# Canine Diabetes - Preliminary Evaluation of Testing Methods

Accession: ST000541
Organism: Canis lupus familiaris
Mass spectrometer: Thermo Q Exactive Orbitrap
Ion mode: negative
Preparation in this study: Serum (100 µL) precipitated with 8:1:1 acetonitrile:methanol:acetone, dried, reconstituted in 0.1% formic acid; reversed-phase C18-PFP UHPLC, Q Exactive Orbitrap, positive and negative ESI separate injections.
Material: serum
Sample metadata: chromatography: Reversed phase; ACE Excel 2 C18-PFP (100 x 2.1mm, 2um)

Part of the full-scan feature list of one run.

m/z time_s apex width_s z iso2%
180.0794 667 9.9e4 4 - -
307.1298 668 4.4e5 2 1 2
190.0509 668 1.9e5 2 - -
453.2858 669 1.4e5 2 1 -
407.2797 669 1.0e5 2 1 -
239.0596 669 2.1e5 3 - -
232.9853 670 7.7e4 2 - -
288.1451 671 3.3e5 3 1 -
214.0721 671 1.6e5 2 1 -
237.0743 673 1.1e5 3 - -
125.0972 673 8.3e4 3 - -
382.1994 673 7.1e4 2 2 -
243.1022 673 9.1e4 2 1 -
393.1667 676 1.2e5 2 1 -
433.2805 676 2.4e5 2 1 4
227.1288 677 2.9e5 2 1 -
251.1287 677 9.2e4 2 1 -
288.1452 678 2.8e5 2 1 -
214.0721 678 1.9e5 2 1 -
171.0664 678 1.2e5 2 1 -
290.1972 678 1.5e5 14 1 -
187.1339 679 1.2e5 2 1 -
188.9514 679 9.8e4 4 1 69
275.0594 680 1.5e5 5 1 -
88.9877 681 1.9e5 8 - -
114.9897 681 7.1e4 84 - -
146.9660 683 1.3e5 31 - -
88.0036 683 7.4e4 4 - -
349.1018 684 2.3e5 3 1 -
224.0617 685 4.3e5 147 - -
394.0818 685 5.7e5 3 1 -
221.0821 685 3.0e5 2 1 -
400.0985 685 4.0e5 3 1 -
238.0773 685 2.1e5 108 2 -
838.3517 685 1.4e5 2 1 -
619.2235 685 1.3e5 2 1 -
366.0496 685 1.1e5 2 - -
300.1005 685 6.2e5 2 1 36
91.0547 685 4.2e5 2 1 -
362.0998 685 2.3e5 3 - -
389.9959 685 1.9e5 2 1 56
613.2073 685 1.5e5 2 1 -
410.0535 685 1.4e5 3 - -
360.1111 685 1.3e5 3 - -
462.0697 685 1.1e5 3 - -
98.9955 685 1.0e5 2 - -
832.3329 685 7.5e4 1 - -
310.1294 686 2.2e5 2 1 -
225.0700 686 9.2e4 14 - -
315.1806 686 1.9e5 2 - -
122.0361 686 1.6e5 8 - -
163.0627 686 1.5e5 5 - -
134.0361 686 1.0e5 9 - -
120.0567 686 9.5e4 48 - -
82.9715 686 8.4e4 6 - -
149.0467 686 8.0e4 1 - -
157.0521 686 8.0e4 2 - -
186.0561 687 3.8e5 2 1 -
349.1400 687 3.4e5 2 1 -
401.1107 687 1.3e5 2 - -
361.0937 687 5.1e5 2 - -
339.1115 687 5.0e5 2 1 33
142.0660 687 4.2e5 2 1 -
433.0928 687 3.6e5 3 1 -
429.0066 687 9.8e4 1 - -
439.1095 687 3.5e5 2 1 -
399.1223 687 1.7e5 2 1 -
363.0907 687 1.7e5 2 1 -
130.0656 687 9.7e4 2 - -
449.0652 687 1.3e5 3 1 56
388.1131 687 1.1e5 2 1 -
501.0809 687 9.7e4 2 1 -
92.0066 688 2.4e5 246 - -
93.0074 688 9.8e4 2 - -
170.9442 689 7.7e4 82 - -
335.2227 690 2.0e5 2 1 -
119.9470 690 1.5e5 63 - -
136.0516 690 1.3e5 9 - -
166.9242 690 1.0e5 58 - -
107.0442 690 7.9e4 9 - -
248.9802 690 4.2e5 2 1 -
294.9856 690 1.8e5 2 1 -
243.1599 690 3.7e5 2 1 -
92.0250 690 2.6e5 98 - -
387.2863 691 9.5e4 2 1 -
92.9278 691 7.4e4 89 - -
164.9272 693 3.2e5 65 - -
331.2490 693 8.0e4 2 1 -
242.9432 693 3.7e5 66 - -
513.2451 693 8.2e4 2 1 -
201.1496 694 7.1e4 4 1 -
310.9309 694 8.7e4 65 1 -
102.9566 695 5.1e5 91 - -
180.8996 695 1.1e5 91 - -
180.1029 697 1.8e5 2 1 -
164.9569 697 7.4e4 78 - -
255.1601 698 2.0e5 3 1 -
365.2098 698 1.3e5 4 1 35
93.0074 698 9.0e4 10 - -
251.0924 698 7.8e4 2 - -
88.9877 698 1.7e5 2 - -
253.1445 699 1.4e5 2 - -
397.2205 699 3.1e5 4 1 4
584.3567 702 2.7e5 5 1 7
331.2497 702 1.1e5 2 1 -
445.2959 705 2.7e5 2 1 6
335.1863 705 1.1e5 3 1 -
311.1863 706 1.9e5 2 1 -
193.0869 706 8.3e4 3 1 -
325.2018 709 1.1e5 2 1 -
197.9631 710 1.1e5 62 - -
180.9730 710 3.7e5 98 - -
376.2256 710 9.8e4 2 1 -
207.1389 711 1.6e5 3 1 -
477.3222 712 7.8e4 2 1 -
201.9912 712 1.6e5 4 1 28
267.1600 712 7.8e4 2 1 -
331.2490 713 1.1e5 2 1 -
307.1546 714 1.1e5 2 1 -
239.1652 714 2.6e5 2 1 -
104.9537 715 2.0e5 91 - -
112.9985 715 1.7e5 7 - -
279.1577 717 9.5e4 2 1 -
314.1608 717 1.9e5 2 1 -
240.0877 717 1.1e5 2 1 -
114.9898 720 7.5e4 101 - -
309.1707 720 4.2e5 2 1 -
146.9660 722 1.6e5 63 - -
236.1416 725 7.8e4 3 1 -
93.0074 726 9.1e4 33 - -
177.0920 726 7.7e4 2 1 -
361.1631 727 4.2e5 2 1 3
236.1055 727 1.5e5 2 1 -
221.1543 727 1.4e5 2 1 -
329.1523 727 1.4e5 2 1 39
273.2071 727 8.2e4 2 1 -
395.2436 727 8.5e4 2 1 -
112.9985 728 1.7e5 33 - -
239.1652 730 2.4e5 2 1 -
377.1580 730 9.9e4 2 1 -
588.3303 730 1.1e5 11 - -
207.1389 731 2.6e5 4 1 -
90.9332 731 8.0e4 25 - -
281.1756 732 1.0e5 2 1 -
243.1963 732 7.5e4 2 1 -
307.1914 733 1.5e5 2 1 -
248.9603 733 2.0e5 98 - -
258.9156 733 8.7e4 92 - -
129.9758 734 2.6e5 63 - -
524.2780 735 9.6e4 4 1 -
313.2383 735 8.7e4 2 1 -
435.2963 735 7.2e4 2 1 17
93.0074 736 9.0e4 12 - -
136.8947 739 1.1e5 71 - -
425.2678 740 9.8e4 2 1 30
435.2962 740 2.9e5 2 1 4
500.2782 741 1.7e5 4 1 6
512.2991 743 1.1e5 2 1 -
271.1914 743 8.4e4 4 1 -
239.1288 744 9.0e4 2 1 -
378.2413 745 3.0e5 2 1 -
309.1706 745 2.3e5 5 1 -
277.1806 745 9.8e4 5 - -
313.2384 746 7.3e4 2 1 -
271.1913 749 1.0e5 2 1 -
498.2625 749 1.3e5 2 1 -
90.9332 750 8.8e4 18 - -
309.1706 750 3.9e5 2 1 -
562.3145 751 1.1e5 2 1 -
785.4737 752 1.7e5 2 1 51
283.1912 752 8.1e4 2 - -
437.2404 752 1.2e5 3 1 -
488.2378 753 1.0e5 4 1 -
654.3023 753 8.5e4 3 1 -
112.9986 753 1.6e5 9 - -
93.0074 754 8.7e4 8 - -
580.2865 754 7.7e4 3 1 -
191.1077 754 4.7e5 3 1 -
92.0250 754 1.7e5 9 - -
307.1162 756 1.2e5 3 1 -
90.9332 756 8.4e4 4 - -
195.1390 756 7.5e4 3 1 -
435.2500 756 1.3e5 2 1 -
498.2628 757 2.9e5 2 1 -
538.3148 758 4.8e5 6 1 7
300.0668 759 8.3e4 3 1 -
286.0512 759 7.4e4 2 1 -
398.9363 760 5.2e5 6 1 -
654.3023 760 2.8e5 3 1 9
576.2860 760 1.9e5 3 1 40
412.9662 762 5.1e5 7 - -
315.2538 762 3.8e5 2 1 -
368.9762 762 2.6e5 7 1 -
556.3254 763 2.0e5 3 1 9
450.2625 763 9.8e4 2 1 -
239.1288 764 1.3e5 3 1 -
260.9160 764 1.4e5 82 - -
90.9332 764 7.6e4 3 - -
329.1522 765 1.2e5 2 1 35
351.1344 766 7.8e4 2 - -
393.1008 766 1.8e5 2 1 8
112.9986 766 1.5e5 9 - -
153.8685 767 1.2e5 35 - -
313.0783 768 3.8e5 3 1 16
606.3021 768 2.8e5 6 1 7
619.2885 768 1.4e5 6 - -
528.2851 768 1.9e5 6 1 37
772.5137 769 9.5e4 3 - -
92.0250 769 1.6e5 36 - -
347.1837 769 6.4e5 2 1 2
379.1212 769 1.3e5 2 1 18
325.2018 769 1.2e5 2 1 -
415.1714 769 7.9e4 2 1 -
285.2069 770 3.2e5 2 1 -
610.2453 771 9.3e4 6 - -
526.3160 772 8.6e4 3 1 -
249.1494 773 8.4e4 2 1 -
90.9332 774 9.1e4 7 - -
279.1963 774 3.1e5 2 1 -
544.2674 774 1.5e5 5 1 -
568.2655 774 8.7e4 2 1 -
90.9332 776 7.8e4 12 - -
99.9255 776 2.3e5 40 - -
249.1130 776 1.4e5 2 1 -
263.1650 776 1.2e5 3 1 -
351.2305 777 1.2e5 2 1 31
174.8870 777 7.2e4 25 - -
383.2413 777 2.9e5 2 1 2
285.2070 777 2.0e5 2 1 -
834.5870 778 9.3e4 2 1 16
554.3020 778 3.7e5 3 1 32
636.2609 778 2.1e5 3 1 13
632.3181 778 5.5e5 3 1 7
93.0074 779 9.7e4 175 - -
309.2071 779 4.3e5 2 1 -
295.1549 779 3.0e5 2 1 -
578.3019 779 2.9e5 3 1 33
660.2612 779 1.7e5 3 1 15
656.3182 780 3.7e5 3 1 9
680.3177 780 1.1e5 2 1 -
602.3013 780 8.0e4 3 1 40
163.8974 781 5.7e5 40 - -
146.9660 782 1.0e5 4 - -
544.2656 782 2.5e5 3 1 -
119.9470 782 9.3e4 5 - -
592.2656 782 1.5e5 2 1 -
576.2033 782 1.2e5 3 1 17
159.9391 782 7.9e4 6 - -
568.2654 783 2.1e5 3 1 6
624.2048 783 8.4e4 3 1 28
160.9354 783 3.0e5 24 - -
600.2031 783 1.1e5 2 1 17
135.8947 783 1.3e5 22 - -
136.8915 783 3.1e5 18 - -
194.9057 783 1.0e5 5 - -
187.9418 784 7.5e4 47 - -
830.5917 784 2.6e5 36 1 25
184.9158 784 2.5e5 25 - -
826.5599 784 1.1e5 31 1 -
333.2070 784 8.9e4 2 1 -
218.8535 784 7.5e4 18 - -
802.5599 784 1.1e5 33 1 -
216.8535 784 1.1e5 7 - -
121.9046 784 1.4e5 35 - -
119.9075 785 4.2e5 38 - -
165.8944 785 2.0e5 39 - -
112.9987 785 1.5e5 12 - -
265.1477 785 5.2e5 9 1 4
680.3182 786 1.9e5 2 1 10
602.3019 786 1.4e5 3 - -
684.2613 786 1.0e5 3 1 17
656.3180 786 4.1e5 5 1 8
313.2384 786 8.1e4 2 - -
130.9362 786 8.9e4 8 - -
578.3019 786 3.8e5 4 1 33
196.0250 786 1.2e5 5 - -
529.3090 786 7.7e4 3 - -
660.2612 787 2.9e5 4 1 13
528.3050 787 2.2e5 3 - -
123.9021 787 8.2e4 3 - -
504.3041 788 3.7e5 3 1 7
526.2929 788 2.6e5 2 1 -
556.2999 788 2.5e5 5 1 -
118.9238 788 1.3e5 4 - -
361.1634 788 9.3e4 3 - -
636.2609 788 5.6e5 5 1 13
712.2618 788 9.4e4 5 - -
279.1964 789 4.8e5 2 1 -
700.3055 789 7.7e4 4 1 -
622.2887 789 7.2e4 4 1 -
475.3064 789 8.4e4 2 1 -
165.8944 790 2.0e5 23 - -
121.9046 790 1.3e5 24 - -
119.9075 790 4.1e5 24 - -
224.0927 790 3.1e5 3 1 -
153.8685 790 1.2e5 22 - -
155.8656 790 7.8e4 22 - -
163.8973 791 5.5e5 24 - -
129.9757 791 1.9e5 23 - -
295.2276 791 3.1e5 2 1 -
266.1031 791 8.9e4 2 1 -
122.0360 791 7.8e4 20 - -
118.9235 792 7.6e4 3 - -
242.9432 793 9.8e4 22 - -
146.9659 794 9.9e4 9 - -
277.1806 794 2.4e5 2 1 -
96.9693 794 1.2e5 5 - -
319.2276 794 9.1e4 2 1 -
104.9536 795 1.2e5 22 - -
452.2782 795 4.8e5 2 1 5
102.9331 795 1.6e5 94 - -
96.9693 795 1.2e5 17 - -
526.2934 796 4.7e5 2 1 -
164.9271 796 7.2e4 22 - -
313.2382 796 1.1e5 3 1 -
138.8905 796 8.2e4 22 - -
271.2277 796 3.1e5 2 1 -
180.9729 796 2.3e5 23 - -
248.9602 796 1.4e5 22 - -
260.9160 797 1.4e5 22 - -
552.3303 797 3.0e5 4 1 -
119.9469 797 8.7e4 12 - -
174.8870 797 1.0e5 21 - -
362.8752 797 7.2e4 24 - -
102.9565 798 3.3e5 22 - -
90.9331 799 9.1e4 19 - -
590.3460 799 5.9e5 3 1 9
604.3173 800 1.4e5 3 1 31
297.1527 800 3.4e5 25 1 -
682.3336 800 2.4e5 3 1 9
686.2765 800 1.7e5 3 1 -
112.9986 800 1.5e5 7 - -
98.9389 800 1.1e5 33 - -
300.0669 800 1.0e5 2 1 -
480.3040 802 9.6e4 3 1 -
676.3058 802 7.5e4 4 1 -
608.3178 802 5.3e5 4 1 -
530.3017 802 3.8e5 3 1 35
502.2938 802 2.2e5 2 1 8
612.2607 803 4.1e5 3 1 11
269.1310 803 1.5e5 41 - -
311.2226 804 3.1e5 2 1 -
135.8947 806 1.6e5 22 - -
747.5663 806 1.3e5 24 - -
146.9659 806 9.4e4 7 - -
132.9002 806 7.2e4 22 - -
160.9353 806 4.3e5 22 - -
136.8914 806 4.1e5 22 - -
520.2654 806 2.0e5 3 1 -
552.2032 806 1.8e5 2 1 12
159.9390 806 1.0e5 22 - -
99.9254 807 2.5e5 24 - -
317.2119 807 2.9e5 2 1 -
478.2937 808 2.6e5 3 1 -
658.3336 808 2.4e5 3 1 7
662.2764 808 2.0e5 3 1 15
580.3173 808 1.7e5 3 1 37
112.9987 809 1.6e5 14 - -
824.5444 809 8.8e4 23 - -
100.9607 809 2.0e5 129 - -
194.9057 809 1.2e5 22 - -
526.2933 809 7.6e4 2 1 -
216.8534 810 2.9e5 20 - -
256.8461 810 9.7e4 20 - -
184.9158 810 3.9e5 22 - -
218.8533 810 1.5e5 22 - -
309.1738 810 1.5e5 7 - -
162.9309 810 9.0e4 22 - -
92.0250 811 1.7e5 24 - -
295.2276 811 1.4e5 2 1 -
279.1964 811 8.1e4 2 1 -
99.9254 811 2.4e5 4 - -
161.0455 811 2.2e5 283 - -
598.2906 812 8.4e4 7 1 -
345.1322 812 8.9e4 2 1 -
772.4748 812 8.1e4 2 1 -
481.3129 812 1.1e5 2 1 -
297.2432 812 7.6e4 3 1 -
610.3228 812 7.6e4 6 - -
613.2628 813 5.3e5 6 - -
543.3394 813 3.5e5 4 - -
147.9268 813 1.3e5 8 - -
531.3051 813 2.8e5 5 - -
174.9259 813 1.5e5 7 - -
540.0024 813 7.4e4 2 - -
480.3039 813 5.3e5 4 1 -
532.2993 813 3.6e5 5 1 7
614.2657 813 1.6e5 5 - -
557.3224 813 7.4e4 5 - -
609.3215 814 3.0e5 6 - -
196.0250 814 1.2e5 5 - -
130.9362 814 1.1e5 6 - -
101.9410 814 8.4e4 9 - -
688.2608 814 1.4e5 6 - -
614.3463 814 1.5e5 3 1 -
109.0406 815 2.1e5 6 - -
145.0518 815 1.6e5 2 - -
110.0359 815 1.4e5 6 - -
163.0625 815 1.1e5 2 - -
136.0515 815 1.0e5 3 - -
